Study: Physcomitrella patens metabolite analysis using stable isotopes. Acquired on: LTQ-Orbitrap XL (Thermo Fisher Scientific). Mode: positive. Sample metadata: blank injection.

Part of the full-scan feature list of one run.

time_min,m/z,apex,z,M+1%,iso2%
52.11,758.541,9.1e3,-,-,-
52.11,570.509,7.9e3,-,-,-
52.11,698.520,7.5e3,-,-,-
52.11,630.385,7.5e3,-,-,-
52.11,442.353,7.3e3,-,-,-
52.15,670.489,1.4e4,-,-,-
52.15,602.463,1.4e4,-,-,-
52.15,470.384,1.3e4,-,-,-
52.15,502.338,1.3e4,-,-,-
52.15,692.422,1.3e4,-,-,-
52.15,594.349,1.3e4,-,-,-
52.15,544.457,1.3e4,-,-,-
52.15,458.311,1.3e4,-,-,-
52.15,588.411,1.2e4,-,-,-
52.15,504.353,1.2e4,-,-,-
52.15,604.369,1.2e4,-,-,-
52.15,432.223,1.2e4,-,-,-
52.15,602.426,1.2e4,-,-,-
52.15,699.596,1.2e4,-,-,-
52.15,476.249,1.2e4,-,-,-
52.15,484.275,1.2e4,-,-,-
52.15,496.312,1.2e4,-,-,-
52.15,396.223,1.2e4,-,-,-
52.15,1075.306,1.2e4,-,-,-
52.15,632.437,1.2e4,-,-,-
52.15,588.374,1.2e4,-,-,-
52.15,658.453,1.2e4,-,-,-
52.15,384.347,1.1e4,-,-,-
52.15,702.515,1.1e4,-,-,-
52.15,632.473,1.1e4,-,-,-
52.15,568.333,1.1e4,-,-,-
52.15,672.541,1.1e4,-,-,-
52.15,626.463,1.1e4,-,-,-
52.15,664.390,1.1e4,-,-,-
52.15,816.583,1.1e4,-,-,-
52.15,562.395,1.1e4,-,-,-
52.15,632.401,1.1e4,-,-,-
52.15,662.411,1.1e4,-,-,-
52.15,416.301,1.0e4,-,-,-
52.15,716.531,1.0e4,-,-,-
